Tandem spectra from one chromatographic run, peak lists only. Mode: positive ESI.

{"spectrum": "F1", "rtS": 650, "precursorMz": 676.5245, "masses": [184.0713, 334.2067, 335.2243, 353.2567, 538.5107, 672.4877, 673.4999, 673.5828, 674.5034, 676.5161], "heights": [13, 15, 27, 14, 14, 16, 100, 17, 47, 57]}

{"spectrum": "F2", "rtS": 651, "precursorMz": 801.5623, "masses": [70.0830, 124.0889, 184.0721, 349.1912, 352.2849, 797.5772, 798.5642, 799.5691, 799.5947, 801.5594], "heights": [16, 15, 100, 14, 14, 18, 18, 33, 43, 40]}

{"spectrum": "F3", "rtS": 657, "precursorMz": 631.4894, "masses": [139.1090, 165.0927, 213.1113, 357.2314, 441.3817, 461.3652, 470.3582, 587.4406, 629.4743, 631.4896], "heights": [13, 15, 16, 14, 13, 13, 16, 13, 100, 40]}

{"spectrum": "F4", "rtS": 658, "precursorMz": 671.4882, "masses": [177.1150, 333.2084, 335.2172, 339.2933, 389.2364, 493.3625, 603.4636, 669.3801, 669.4705, 671.4861], "heights": [11, 29, 16, 10, 24, 11, 15, 10, 39, 100]}

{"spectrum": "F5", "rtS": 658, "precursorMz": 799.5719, "masses": [120.9668, 184.0728, 545.3229, 591.5248, 615.5035, 616.5081, 737.4803, 796.5436, 797.5602, 799.5729], "heights": [17, 49, 17, 17, 20, 23, 26, 22, 98, 100]}

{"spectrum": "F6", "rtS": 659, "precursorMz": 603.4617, "masses": [124.0849, 184.1414, 291.2305, 339.2823, 372.2808, 545.4744, 568.4752, 601.4570, 601.5294, 603.4648], "heights": [10, 10, 10, 10, 9, 9, 9, 10, 13, 100]}

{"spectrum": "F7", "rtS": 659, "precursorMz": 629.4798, "masses": [55.9613, 81.0642, 124.0871, 135.1151, 268.2542, 271.2448, 291.2373, 312.2883, 627.4796, 629.4777], "heights": [10, 11, 9, 9, 9, 10, 11, 9, 16, 100]}

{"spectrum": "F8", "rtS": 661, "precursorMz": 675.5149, "masses": [335.2189, 337.2339, 389.2290, 417.2512, 525.2809, 536.5117, 605.4717, 672.4847, 673.4998, 675.5192], "heights": [22, 26, 16, 12, 12, 15, 14, 26, 64, 100]}

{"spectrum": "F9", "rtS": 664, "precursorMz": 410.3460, "masses": [85.0973, 112.0189, 118.0632, 123.0858, 143.0332, 143.0760, 154.0603, 203.1906, 324.2694, 410.3445], "heights": [11, 14, 10, 12, 11, 11, 10, 11, 16, 100]}

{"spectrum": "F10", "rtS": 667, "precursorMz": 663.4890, "masses": [147.0911, 156.0824, 252.2596, 264.2693, 576.4570, 577.4584, 645.4789, 660.6400, 661.5176, 663.4920], "heights": [17, 16, 16, 22, 33, 17, 17, 18, 32, 100]}

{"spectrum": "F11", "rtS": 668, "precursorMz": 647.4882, "masses": [177.1493, 184.0754, 227.1346, 264.2662, 293.2248, 335.2202, 394.2334, 588.5270, 645.4755, 647.4908], "heights": [17, 27, 23, 35, 20, 20, 20, 31, 19, 100]}

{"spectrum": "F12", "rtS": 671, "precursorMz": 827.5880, "masses": [158.1280, 196.1037, 630.6177, 760.4833, 768.5626, 769.4742, 823.5605, 824.5666, 825.5731, 827.5869], "heights": [10, 11, 10, 13, 9, 11, 16, 19, 22, 100]}

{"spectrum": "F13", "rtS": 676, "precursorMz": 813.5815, "masses": [119.1038, 124.0884, 151.8174, 184.0713, 590.5013, 750.5206, 810.5833, 811.5605, 811.6002, 813.5847], "heights": [8, 7, 9, 100, 7, 9, 13, 28, 18, 67]}

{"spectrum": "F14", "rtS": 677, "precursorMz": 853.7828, "masses": [90.9902, 173.1702, 209.1647, 337.3490, 513.4138, 625.6660, 782.7571, 794.7191, 850.8622, 853.7836], "heights": [10, 10, 10, 15, 9, 10, 13, 10, 12, 100]}

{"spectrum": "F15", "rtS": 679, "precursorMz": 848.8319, "masses": [184.1140, 227.1783, 245.2848, 263.2961, 264.3040, 337.3518, 338.3545, 684.8084, 780.7237, 845.8134], "heights": [35, 26, 55, 35, 23, 100, 26, 25, 29, 23]}

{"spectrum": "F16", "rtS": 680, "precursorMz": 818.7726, "masses": [125.0489, 164.0433, 184.1159, 185.1168, 738.7128, 814.7788, 815.7441, 815.7839, 816.7620, 818.7658], "heights": [19, 21, 100, 37, 23, 39, 41, 51, 51, 35]}

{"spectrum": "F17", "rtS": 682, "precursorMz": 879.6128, "masses": [132.0157, 146.9831, 257.1897, 421.2780, 541.3587, 607.5035, 640.5629, 808.5789, 810.5737, 879.6137], "heights": [11, 12, 12, 13, 12, 11, 14, 14, 11, 100]}

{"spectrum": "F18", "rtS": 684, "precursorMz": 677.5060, "masses": [337.2386, 391.2567, 435.2910, 436.2807, 590.4822, 591.4852, 674.5013, 675.5101, 675.6455, 677.5075], "heights": [9, 10, 11, 10, 19, 11, 19, 45, 10, 100]}

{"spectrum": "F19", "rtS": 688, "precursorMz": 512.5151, "masses": [177.1114, 188.0616, 256.2584, 257.2618, 264.2668, 264.3015, 308.3255, 426.7856, 452.1912, 512.5223], "heights": [12, 14, 19, 12, 19, 15, 17, 13, 14, 100]}

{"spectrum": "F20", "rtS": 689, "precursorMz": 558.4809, "masses": [95.0836, 124.1200, 131.0465, 349.0688, 469.3855, 514.4091, 516.4087, 555.4529, 556.5792, 558.4742], "heights": [42, 41, 42, 41, 88, 48, 46, 56, 52, 100]}

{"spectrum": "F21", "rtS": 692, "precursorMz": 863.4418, "masses": [101.0677, 120.0903, 121.0916, 203.1824, 317.2151, 427.2536, 428.2505, 429.2467, 794.5295, 863.4407], "heights": [22, 23, 13, 12, 12, 20, 22, 24, 12, 100]}

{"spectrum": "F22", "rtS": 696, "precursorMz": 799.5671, "masses": [184.0723, 277.2143, 383.2420, 467.3700, 489.3506, 521.3403, 543.3280, 627.4429, 631.4811, 799.5666], "heights": [14, 5, 6, 6, 5, 6, 5, 6, 5, 100]}

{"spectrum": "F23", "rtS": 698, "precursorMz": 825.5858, "masses": [146.9805, 155.1056, 218.9184, 242.2074, 423.2791, 494.3930, 505.3488, 507.3816, 823.5710, 825.5832], "heights": [22, 16, 15, 17, 17, 19, 15, 15, 16, 100]}

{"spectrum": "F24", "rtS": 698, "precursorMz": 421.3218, "masses": [169.0752, 169.1014, 195.0892, 207.0882, 209.1127, 211.0836, 311.2941, 322.1404, 382.3773, 421.3214], "heights": [14, 11, 10, 10, 8, 10, 11, 9, 8, 100]}

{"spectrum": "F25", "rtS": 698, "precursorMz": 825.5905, "masses": [129.0815, 509.4010, 515.3681, 516.3835, 648.6505, 759.5491, 760.4832, 769.5024, 823.5615, 825.5920], "heights": [12, 13, 15, 17, 16, 15, 19, 13, 14, 100]}

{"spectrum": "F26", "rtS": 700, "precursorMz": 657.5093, "masses": [123.1145, 251.2450, 263.1890, 280.2692, 308.3623, 319.2207, 363.2570, 593.5616, 655.4982, 657.5065], "heights": [7, 4, 5, 5, 4, 7, 4, 4, 13, 100]}

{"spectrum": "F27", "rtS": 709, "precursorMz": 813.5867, "masses": [146.9826, 184.0708, 185.0759, 261.2278, 523.3917, 531.3577, 541.3632, 633.6116, 811.5663, 813.5886], "heights": [22, 100, 21, 12, 10, 14, 13, 11, 28, 22]}

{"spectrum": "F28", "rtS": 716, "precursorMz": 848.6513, "masses": [184.0695, 227.1291, 520.3948, 591.3732, 604.5510, 657.5060, 672.4587, 780.5590, 845.6122, 848.6624], "heights": [14, 16, 13, 13, 15, 16, 13, 19, 13, 100]}

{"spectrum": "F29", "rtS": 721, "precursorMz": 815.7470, "masses": [176.1340, 184.1048, 211.1036, 303.2744, 383.3915, 802.8366, 811.7153, 812.7513, 813.7325, 815.7416], "heights": [16, 93, 26, 17, 21, 17, 17, 23, 100, 75]}

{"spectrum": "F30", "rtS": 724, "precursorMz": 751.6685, "masses": [97.1150, 179.1763, 184.1046, 275.2554, 365.3172, 465.4335, 479.4232, 523.4158, 747.7261, 751.6703], "heights": [16, 24, 22, 18, 14, 19, 20, 21, 17, 100]}

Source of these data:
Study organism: Homo sapiens
Acquired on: maXis
Preparation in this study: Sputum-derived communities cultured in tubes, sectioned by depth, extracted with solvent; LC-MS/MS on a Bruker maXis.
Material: sputum culture section
Treatment: tobramycin
Project: 3D WinCF Tubes
